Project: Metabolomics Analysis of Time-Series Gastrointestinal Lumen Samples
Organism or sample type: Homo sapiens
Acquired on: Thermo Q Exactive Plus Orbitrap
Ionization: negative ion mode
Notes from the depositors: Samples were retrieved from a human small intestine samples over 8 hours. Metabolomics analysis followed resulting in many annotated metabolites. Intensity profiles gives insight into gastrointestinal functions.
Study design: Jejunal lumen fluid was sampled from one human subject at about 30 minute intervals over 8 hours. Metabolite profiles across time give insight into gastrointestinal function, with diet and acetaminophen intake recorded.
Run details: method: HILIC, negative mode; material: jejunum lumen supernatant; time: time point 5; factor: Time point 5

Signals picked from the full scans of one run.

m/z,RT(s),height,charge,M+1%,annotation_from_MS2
103.002,330,1.2e6,-,-,
111.007,330,1.1e6,1,6,
568.360,331,9.2e5,1,31,
498.288,332,1.0e8,1,30,
124.572,332,1.1e6,-,-,
501.287,332,1.1e6,1,21,
566.344,332,1.3e6,1,32,LPC 18:1; C26H52NO7P [M+HCOO]-
103.002,333,1.2e6,-,-,
564.329,334,1.2e6,1,33,LPC 18:2; C26H50NO7P [M+HCOO]-
540.329,335,1.6e7,1,28,
556.329,336,3.7e6,1,33,
103.002,336,1.3e6,1,4,
129.018,337,1.4e6,-,-,C5H5O4-
556.329,339,3.8e6,1,33,
279.613,340,1.1e6,2,29,
129.018,341,1.6e6,1,7,C5H5O4-
111.007,341,1.1e6,1,6,
142.997,341,2.6e6,-,-,C5H3O5-
99.007,341,2.0e6,1,5,
173.008,342,4.1e6,1,7,
347.024,343,1.0e6,1,14,C12H11O12-
129.018,343,1.6e6,-,-,C5H5O4-
462.285,344,1.4e6,1,29,C26H40NO6-
157.035,347,1.6e6,1,6,C4H6N4O3 [M-H]-
280.621,348,1.9e6,2,28,
243.050,349,9.3e5,1,12,C10H11O7-
142.997,354,2.2e6,-,-,C5H3O5-
129.018,354,1.3e6,-,-,C5H5O4-
142.997,355,2.2e6,-,-,C5H3O5-
129.018,355,1.4e6,-,-,C5H5O4-
99.007,356,1.9e6,-,-,
209.065,357,2.4e6,1,8,
226.995,358,1.1e7,1,7,
129.018,358,1.1e6,-,-,C5H5O4-
464.300,358,1.0e6,1,29,
185.030,359,2.6e6,1,6,C5H5N4O4-
228.036,359,1.7e6,-,-,
129.018,360,1.2e6,-,-,
142.997,360,1.9e6,-,-,C5H3O5-
99.007,361,1.7e6,-,-,
142.997,364,2.0e6,-,-,C5H3O5-
129.018,364,1.2e6,-,-,
91.002,364,9.8e5,-,-,
99.007,364,1.5e6,-,-,
99.007,367,1.6e6,-,-,
142.997,367,1.9e6,-,-,C5H3O5-
129.018,367,1.1e6,-,-,
215.031,369,1.1e6,1,8,
151.060,369,1.6e6,1,6,
514.283,369,1.2e6,1,29,
91.002,370,1.0e6,-,-,
243.170,371,9.7e5,1,15,
142.997,372,1.6e6,-,-,C5H3O5-
89.023,372,1.9e6,1,4,
231.930,373,1.1e6,-,-,
116.077,375,2.1e6,-,-,
464.300,376,2.3e8,1,29,
116.075,376,2.5e6,-,-,
91.002,376,9.9e5,-,-,
517.283,377,1.2e6,1,23,
514.282,377,1.1e8,1,29,
128.570,377,1.2e6,-,-,
91.002,379,1.0e6,-,-,
149.044,379,9.1e5,-,-,
273.037,380,1.1e6,1,8,
149.044,381,1.0e6,-,-,
261.061,381,2.0e6,1,11,C10H13O8-
99.007,381,1.1e6,-,-,
185.044,381,5.9e6,1,9,C8H9O5-
528.262,382,3.6e6,1,30,
142.997,385,1.3e6,1,6,C5H3O5-
129.018,385,1.0e6,-,-,
91.002,385,9.9e5,-,-,
267.073,385,9.7e5,1,10,
129.018,386,1.1e6,-,-,
173.008,387,2.4e6,-,-,
89.023,387,2.1e6,1,4,
99.007,387,1.5e6,1,5,
142.997,387,1.5e6,-,-,C5H3O5-
149.044,387,1.2e6,1,6,
195.050,387,1.1e6,1,7,
185.021,387,1.2e6,-,-,
288.618,388,1.4e6,2,31,
89.023,388,2.0e6,-,-,
99.007,389,1.4e6,-,-,
149.044,389,1.1e6,-,-,
129.018,389,1.1e6,1,7,
226.995,393,1.2e7,1,7,
99.007,393,1.4e6,-,-,
191.018,393,9.5e5,-,-,
129.018,396,9.8e5,-,-,
185.030,398,9.4e5,1,6,
228.036,399,4.9e6,1,6,
142.997,399,9.7e5,-,-,C5H3O5-
99.007,400,1.1e6,-,-,
595.287,401,1.3e6,1,29,LPI 18:2; C27H49O12P [M-H]-
571.287,402,2.2e6,1,30,LPI 16:0; C25H49O12P [M-H]-
237.060,405,1.3e7,1,9,
273.037,405,5.8e6,1,9,
99.007,408,9.0e5,-,-,
197.807,409,5.2e6,-,-,
195.810,409,4.4e6,-,-,
199.804,409,2.2e6,-,-,
255.821,409,3.4e6,-,-,
257.818,409,3.1e6,-,-,
92.926,409,1.4e6,-,-,
259.815,409,9.7e5,-,-,
162.838,410,4.2e6,-,-,
99.007,410,9.0e5,-,-,
187.036,410,1.7e6,1,5,
255.821,415,4.1e6,-,-,
257.818,415,4.0e6,-,-,
259.815,415,1.4e6,-,-,
92.926,415,1.4e6,-,-,
94.923,415,1.0e6,-,-,
160.841,415,4.7e6,-,-,
162.838,415,4.3e6,1,4,
197.807,416,7.9e6,1,2,
195.810,416,6.1e6,1,2,
164.835,418,9.8e5,-,-,
91.002,418,9.6e5,-,-,
261.061,419,3.1e6,1,11,C10H13O8-
164.070,420,1.5e6,1,9,C9H11NO2 [M-H]-
231.930,420,1.2e6,-,-,
329.063,421,9.9e5,1,12,
142.997,421,9.9e5,1,5,
128.958,423,8.4e6,1,2,
128.958,425,1.2e7,1,2,
237.060,429,7.3e6,1,9,C8H13O8-
141.018,429,1.4e6,1,6,
151.060,429,5.1e6,1,6,
197.065,429,1.1e6,1,7,
226.995,439,3.3e6,1,8,
89.023,442,9.8e5,-,-,
89.023,450,6.3e6,-,-,
237.060,450,1.0e6,1,9,C8H13O8-
119.033,451,1.6e6,-,-,C4H7O4-
215.031,451,1.5e7,1,7,
113.023,451,3.9e6,-,-,
161.044,451,3.0e6,-,-,
143.033,451,2.3e6,-,-,
89.023,453,1.5e7,-,-,
71.012,453,4.7e6,-,-,
161.044,453,3.9e6,-,-,
131.033,453,1.5e6,-,-,
87.007,453,9.2e5,-,-,
113.023,453,5.1e6,-,-,
336.156,453,2.9e6,1,11,
149.044,453,9.7e5,-,-,
85.028,454,1.0e6,-,-,
89.023,455,1.9e7,-,-,
119.033,455,3.0e6,-,-,C4H7O4-
71.012,456,8.9e6,-,-,
112.984,456,1.9e6,-,-,
85.028,456,1.7e6,-,-,
89.023,458,2.4e7,-,-,
131.033,458,2.7e6,-,-,
113.023,458,9.7e6,-,-,
161.044,458,7.3e6,-,-,
143.033,458,5.5e6,-,-,
87.007,458,1.6e6,-,-,
89.023,460,2.6e7,-,-,
113.023,460,1.0e7,1,6,
161.044,460,7.6e6,-,-,
143.033,460,5.7e6,-,-,
101.023,460,4.4e6,-,-,
119.033,460,4.0e6,-,-,C4H7O4-
131.033,460,2.8e6,-,-,
149.044,460,1.8e6,-,-,
85.028,460,1.8e6,1,5,
87.007,460,1.6e6,1,5,
71.012,460,9.5e6,1,4,
179.055,461,5.5e7,1,6,
89.023,461,2.9e7,1,3,
113.023,461,1.1e7,1,6,
71.012,461,1.1e7,1,3,
225.060,461,9.1e6,1,8,
161.044,461,8.8e6,1,7,
143.033,461,6.3e6,1,7,
101.023,461,4.8e6,1,5,
119.033,461,4.7e6,1,5,C4H7O4-
131.033,461,3.0e6,1,6,
149.044,461,2.0e6,-,-,
87.007,461,1.9e6,-,-,
161.044,464,7.2e6,-,-,
131.033,464,2.5e6,-,-,
87.007,464,1.5e6,-,-,
89.023,464,2.2e7,-,-,
131.033,465,2.4e6,-,-,
71.012,466,6.9e6,-,-,
112.984,466,2.1e6,-,-,
85.028,466,1.3e6,-,-,
255.071,466,1.2e6,1,10,
119.034,471,1.7e6,-,-,C4H7O4-
181.112,471,9.4e5,1,12,
112.984,472,5.6e7,1,2,
248.959,472,3.5e6,1,4,
180.972,472,2.3e6,-,-,
316.947,472,2.2e6,1,6,
384.934,472,1.1e6,-,-,
181.023,473,1.2e6,-,-,
119.033,475,2.6e6,1,7,C4H7O4-
181.070,475,2.8e8,1,7,
227.076,475,1.8e7,1,8,C7H15O8-
163.060,475,1.1e6,1,4,
128.034,475,9.4e5,-,-,
71.012,475,2.6e6,-,-,
143.033,475,1.6e6,1,9,C6H7O4-
91.002,476,9.5e5,-,-,
71.012,477,1.9e6,-,-,
101.023,477,1.4e6,-,-,
91.002,478,9.9e5,-,-,
147.028,479,9.3e5,-,-,
202.034,480,2.5e6,1,8,
147.028,481,1.3e6,-,-,
337.077,481,1.0e6,1,13,
217.118,482,1.5e6,1,9,C9H17N2O4-
217.047,482,1.4e6,1,7,
147.028,483,1.2e6,-,-,
147.028,484,1.4e6,-,-,
111.007,485,1.2e6,1,7,
173.008,485,9.6e6,1,7,C6H5O6-
337.077,488,2.9e6,1,14,
191.018,493,6.6e6,1,7,
147.028,493,4.4e6,1,6,
353.087,493,2.4e6,1,18,
203.102,493,2.0e6,1,7,
245.029,493,1.4e6,1,11,C9H9O8-
129.018,493,1.2e6,1,5,
215.032,493,1.1e6,1,7,
191.055,493,1.1e6,1,8,
87.007,493,1.0e6,1,3,
161.044,493,9.8e5,-,-,
119.033,493,9.1e5,1,5,
297.082,497,7.8e6,1,12,C10H17O10-
275.053,499,2.0e6,1,8,C8H16ClO8-
123.081,503,3.4e6,-,-,
147.028,503,2.6e6,-,-,
118.049,503,1.9e6,1,5,C4H9NO3 [M-H]-
147.028,505,2.5e6,-,-,
105.018,506,1.3e6,-,-,
147.028,508,2.1e6,-,-,
105.018,508,1.6e6,-,-,
343.123,510,1.0e6,1,15,
105.018,510,1.9e6,1,4,
147.028,510,1.9e6,-,-,
387.113,514,7.7e7,1,15,
341.108,514,2.9e7,1,13,
447.134,514,3.2e6,1,16,
377.084,514,1.8e6,1,12,
533.134,514,1.5e6,1,20,
231.931,514,6.1e6,-,-,
683.224,514,4.1e6,1,27,
187.940,514,1.8e6,1,2,
193.034,514,1.2e6,1,6,C6H9O7-
475.129,515,4.9e6,1,18,
115.002,515,1.8e6,-,-,
323.061,518,1.1e6,1,12,C11H15O11-
89.023,520,1.1e6,-,-,
245.042,522,1.3e6,1,8,C6H14O8P-
150.092,522,4.5e6,-,-,
302.100,522,3.2e6,1,9,C9H21NO8P-
145.060,523,1.8e6,1,5,C5H9N2O3-
150.092,523,7.6e6,1,6,
91.002,524,1.0e6,-,-,
337.077,524,1.1e6,1,13,C12H17O11-
135.028,524,1.1e6,-,-,
115.002,527,3.6e6,-,-,
135.028,527,1.2e6,-,-,
107.053,527,5.8e6,1,3,
104.034,527,2.0e6,1,4,
115.002,528,3.8e6,-,-,
135.028,528,1.2e6,-,-,
343.123,529,1.1e6,1,15,
389.129,529,9.5e5,1,14,
131.045,531,8.3e6,1,1,
473.161,531,1.2e6,1,19,
475.129,531,1.1e6,1,20,
113.034,531,1.0e6,1,4,
387.113,532,2.6e6,1,15,
89.023,533,1.0e6,-,-,
149.063,533,1.3e7,1,5,
151.076,533,6.4e6,1,6,
146.044,533,5.2e6,1,6,
491.179,533,1.3e6,1,22,
115.002,533,3.9e6,-,-,
295.066,533,1.4e6,-,-,C10H15O10-
91.002,535,1.0e6,-,-,
134.016,536,2.4e6,-,-,
89.023,537,1.2e6,-,-,
115.002,537,4.3e6,1,4,
297.082,537,1.4e6,-,-,C10H17O10-
133.013,538,6.6e7,1,5,C4H5O5-
225.060,538,1.6e7,1,8,
179.055,538,4.2e6,1,6,
165.039,538,3.8e6,1,6,C5H9O6-
355.087,538,3.2e6,1,14,
135.028,538,1.6e6,-,-,
89.023,538,1.2e6,-,-,
337.077,538,8.7e6,1,14,ascorbyl glucoside; C12H18O11 [M-H]-
214.047,538,2.4e6,1,6,
387.113,539,3.3e6,1,15,
341.108,539,2.1e6,1,13,
161.044,539,1.8e6,1,6,
343.123,539,1.0e6,1,14,
89.023,541,1.1e6,-,-,
91.002,541,1.0e6,-,-,
89.023,542,9.6e5,-,-,
115.002,545,3.3e6,-,-,
134.016,546,2.4e6,-,-,
91.002,546,9.5e5,-,-,
389.129,547,1.2e6,1,13,
91.002,547,9.8e5,-,-,
135.028,548,9.3e5,-,-,
343.123,550,1.5e6,1,14,
267.071,550,2.0e6,1,11,C9H15O9-
115.002,552,3.2e6,-,-,
115.002,553,3.2e6,-,-,
115.002,556,3.1e6,-,-,
91.002,557,9.9e5,-,-,
115.002,559,3.3e6,-,-,
135.047,559,3.2e6,-,-,
89.023,560,9.5e5,-,-,
135.047,561,5.0e6,1,5,
132.029,561,1.0e6,1,4,C4H7NO4 [M-H]-
135.047,561,4.8e6,-,-,
203.018,562,1.5e6,1,8,
91.002,562,9.9e5,-,-,
193.034,565,2.8e6,1,6,
96.968,565,1.6e6,-,-,
135.028,566,4.2e6,1,4,
96.968,566,3.1e6,-,-,
115.002,567,2.9e6,-,-,
134.016,567,2.0e6,-,-,
96.968,568,3.7e6,-,-,
78.957,568,1.4e6,-,-,
91.002,568,9.8e5,-,-,
115.002,569,2.9e6,-,-,
78.957,569,1.3e6,-,-,
135.028,571,1.1e6,-,-,
115.002,572,2.8e6,-,-,
96.968,573,1.6e6,-,-,
135.047,574,1.5e6,-,-,
134.016,574,1.9e6,-,-,
115.002,574,2.8e6,-,-,
91.002,575,9.8e5,-,-,
173.103,576,1.2e7,1,6,C6H14N4O2 [M-H]-
180.147,576,2.6e6,1,7,
135.028,576,1.4e6,-,-,
159.092,576,1.2e6,1,6,
131.081,576,1.1e6,1,6,
115.002,577,2.8e6,-,-,C4H3O4-
115.002,579,2.5e6,-,-,C4H3O4-
191.055,580,7.4e6,-,-,Quinic acid; C7H12O6 [M-H]-
135.028,580,1.1e6,-,-,
145.097,580,1.1e6,1,7,
549.166,583,2.0e6,1,22,
115.002,584,2.6e6,-,-,C4H3O4-
134.016,585,1.8e6,-,-,
115.002,586,2.7e6,-,-,
134.016,586,1.7e6,-,-,
91.002,589,9.6e5,-,-,
387.113,590,1.3e6,1,14,
115.002,592,2.2e6,-,-,
115.002,594,2.9e6,-,-,
134.016,594,1.9e6,-,-,
333.058,595,8.9e6,1,11,C9H18O11P-
115.002,596,2.5e6,-,-,
134.016,598,1.7e6,-,-,
115.002,599,2.4e6,-,-,
367.050,600,3.8e6,1,13,C12H15O13-
115.002,602,2.3e6,-,-,
96.958,603,2.8e7,1,0,
194.926,603,1.2e7,-,-,
196.922,603,1.1e6,-,-,
216.908,603,9.1e5,-,-,
96.958,604,2.6e7,1,0,
91.002,604,9.6e5,-,-,
115.002,605,2.2e6,-,-,
134.016,605,1.4e6,-,-,
114.987,606,1.3e6,-,-,
158.977,607,1.7e7,1,11,
130.982,607,1.5e6,1,2,
272.958,607,3.1e6,1,26,
114.987,607,1.3e6,1,2,
133.013,610,6.4e6,-,-,C4H5O5-
115.002,618,1.1e6,-,-,
115.002,619,1.0e6,-,-,
133.013,621,1.6e7,-,-,C4H5O5-
115.002,621,1.1e6,1,5,
195.050,622,9.5e5,-,-,C6H12O7 [M-H]-
174.955,628,6.2e6,1,4,
133.013,628,3.0e6,-,-,C4H5O5-
133.013,633,3.1e6,-,-,C4H5O5-
133.013,635,3.2e6,-,-,C4H5O5-
133.013,638,3.1e6,-,-,C4H5O5-
133.013,639,3.1e6,-,-,C4H5O5-
133.013,645,3.3e6,-,-,C4H5O5-
133.013,649,3.2e6,-,-,C4H5O5-
133.013,652,3.1e6,1,0,C4H5O5-
